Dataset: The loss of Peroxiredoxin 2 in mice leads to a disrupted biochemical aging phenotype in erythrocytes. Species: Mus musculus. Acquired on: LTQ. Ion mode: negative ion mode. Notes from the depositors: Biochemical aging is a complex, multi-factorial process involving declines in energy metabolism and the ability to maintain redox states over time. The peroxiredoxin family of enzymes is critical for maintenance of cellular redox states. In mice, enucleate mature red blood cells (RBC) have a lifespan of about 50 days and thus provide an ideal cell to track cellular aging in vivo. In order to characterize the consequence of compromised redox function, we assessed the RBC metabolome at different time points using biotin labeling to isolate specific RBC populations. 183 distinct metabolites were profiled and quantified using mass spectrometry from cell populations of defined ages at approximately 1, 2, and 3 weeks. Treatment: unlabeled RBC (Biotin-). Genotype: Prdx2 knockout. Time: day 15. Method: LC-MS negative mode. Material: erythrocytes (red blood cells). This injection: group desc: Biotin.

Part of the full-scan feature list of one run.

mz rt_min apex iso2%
513.9 5.69 1.6e4 -
441.4 5.69 1.6e4 -
496.7 5.70 5.9e4 -
453.3 5.70 2.3e4 -
406.6 5.70 2.1e4 -
452.5 5.70 1.7e4 -
446.4 5.71 4.4e4 -
856.0 5.72 5.4e4 -
835.3 5.72 4.1e4 -
842.1 5.72 3.2e4 -
219.2 5.73 1.7e5 4
855.4 5.73 1.9e4 -
355.2 5.73 3.1e4 -
834.4 5.74 9.0e4 -
875.6 5.74 3.2e4 -
404.4 5.74 2.8e4 -
617.9 5.74 4.7e4 -
334.6 5.74 3.3e4 -
478.3 5.74 2.7e4 -
740.5 5.75 2.3e4 -
604.2 5.75 1.9e4 -
528.3 5.76 5.2e4 9
792.5 5.76 2.0e4 -
293.3 5.76 1.8e4 -
594.0 5.76 7.3e4 11
580.1 5.76 4.3e4 -
452.3 5.76 2.5e4 -
564.5 5.76 1.6e4 -
335.5 5.76 1.5e4 -
339.4 5.76 1.5e4 -
626.9 5.76 1.4e4 -
859.2 5.76 1.4e4 -
443.3 5.77 2.3e4 -
779.1 5.77 1.5e4 -
332.4 5.78 3.4e4 -
245.3 5.78 3.2e4 8
297.4 5.78 3.0e4 -
627.4 5.78 1.7e4 -
498.0 5.78 1.6e4 -
628.4 5.78 1.4e4 -
777.0 5.79 7.6e4 -
537.6 5.79 1.6e4 -
329.3 5.79 1.6e4 -
763.1 5.79 5.3e4 -
299.4 5.79 1.4e4 -
331.3 5.80 1.2e5 -
172.3 5.81 3.3e4 -
778.1 5.81 3.1e4 -
789.5 5.81 2.8e4 -
604.1 5.81 2.5e4 -
478.3 5.81 6.4e4 14
617.9 5.81 4.2e4 -
710.9 5.81 2.8e4 -
786.4 5.81 2.7e4 28
330.6 5.81 1.9e4 -
574.5 5.82 2.6e4 24
536.5 5.82 2.4e4 -
836.4 5.82 2.3e4 -
528.4 5.83 1.5e4 -
347.4 5.84 2.3e4 -
594.0 5.84 7.2e4 -
580.1 5.84 3.2e4 -
277.2 5.84 2.0e4 -
861.1 5.84 1.9e4 -
742.5 5.84 1.5e4 -
856.2 5.86 1.7e4 -
459.4 5.86 1.6e4 -
350.6 5.87 8.5e4 -
349.6 5.87 1.9e4 -
619.7 5.87 1.4e4 -
106.1 5.88 3.4e4 -
620.6 5.88 1.8e4 -
124.1 5.88 4.9e4 -
405.5 5.88 2.0e4 -
436.4 5.88 1.6e4 -
445.4 5.89 1.1e5 -
810.4 5.90 2.3e5 14
556.0 5.91 2.1e4 -
311.4 5.91 1.2e5 10
873.6 5.91 6.0e4 -
570.0 5.91 2.7e4 -
763.3 5.91 1.6e4 -
860.5 5.92 2.4e4 -
858.2 5.93 1.8e4 -
474.0 5.93 5.6e4 -
517.5 5.94 2.2e4 -
574.6 5.95 1.6e4 18
337.4 5.95 1.7e4 -
846.4 5.95 1.6e4 -
179.1 5.96 1.7e4 -
447.5 5.97 2.5e4 -
105.8 5.97 1.3e4 -
582.2 5.98 2.1e4 -
859.4 5.98 1.7e4 -
596.0 5.98 3.7e4 -
407.4 5.98 1.4e4 -
759.6 5.99 3.7e4 -
856.3 6.00 3.8e4 -
860.2 6.00 2.4e4 -
480.3 6.00 8.8e4 11
556.0 6.00 5.6e4 13
541.8 6.00 3.3e4 9
367.4 6.00 2.3e4 17
570.0 6.01 8.6e4 7
106.2 6.01 3.7e4 -
500.0 6.01 3.0e4 -
649.7 6.02 2.1e4 -
346.4 6.02 6.3e4 -
717.6 6.02 3.0e4 -
760.6 6.02 2.4e4 -
135.1 6.02 1.8e4 -
885.5 6.03 7.1e4 -
345.4 6.05 2.3e5 -
648.6 6.05 4.2e4 -
766.5 6.06 2.5e4 -
880.0 6.06 1.8e4 -
807.4 6.07 1.9e4 -
883.9 6.07 1.6e4 -
761.6 6.07 1.5e4 -
596.3 6.07 1.4e4 -
884.9 6.07 1.6e4 -
832.6 6.08 1.0e5 -
582.1 6.08 1.8e4 24
595.7 6.09 2.2e4 -
718.6 6.09 1.8e4 -
396.7 6.09 1.8e4 -
806.4 6.10 2.6e4 -
186.1 6.10 5.1e4 -
406.6 6.11 2.2e4 -
762.5 6.12 2.5e4 -
281.3 6.12 2.4e4 -
559.5 6.12 2.7e4 -
183.2 6.12 2.3e4 -
790.5 6.12 1.9e4 -
831.2 6.13 3.7e4 -
173.0 6.14 8.3e4 -
185.2 6.14 3.2e4 -
184.1 6.14 3.2e4 -
831.7 6.14 1.7e5 -
646.7 6.14 2.3e4 -
166.1 6.16 1.9e4 -
373.2 6.16 1.5e4 -
818.2 6.17 7.4e4 -
165.1 6.18 4.8e4 -
158.3 6.18 1.5e4 -
164.1 6.19 2.1e4 -
106.1 6.19 2.0e4 -
465.3 6.19 1.5e5 10
527.0 6.20 2.8e4 20
526.3 6.20 1.5e4 -
782.4 6.21 9.3e4 16
151.1 6.21 2.0e4 -
830.9 6.21 1.6e4 -
817.5 6.22 1.8e4 -
819.2 6.24 3.3e4 -
832.5 6.24 1.4e5 -
835.5 6.24 1.8e4 -
409.4 6.26 9.2e4 8
876.6 6.26 1.4e4 24
854.3 6.27 9.5e4 18
857.5 6.27 2.1e4 -
159.1 6.29 3.8e4 -
145.0 6.30 1.6e5 -
228.9 6.30 2.8e4 -
161.1 6.30 1.6e4 -
254.4 6.37 1.8e5 -
190.3 6.37 2.3e4 -
213.2 6.37 6.9e5 2
253.4 6.37 5.5e4 -
252.5 6.37 1.4e4 -
158.3 6.52 4.4e4 -
105.2 6.72 3.3e4 -
103.2 6.72 2.6e4 -
122.3 6.72 2.2e4 -
102.2 6.72 1.6e4 -
119.2 6.72 1.5e4 -
104.3 6.72 1.4e4 -
151.1 6.88 3.1e4 -
122.3 6.89 1.9e4 -
102.2 7.46 1.9e4 -
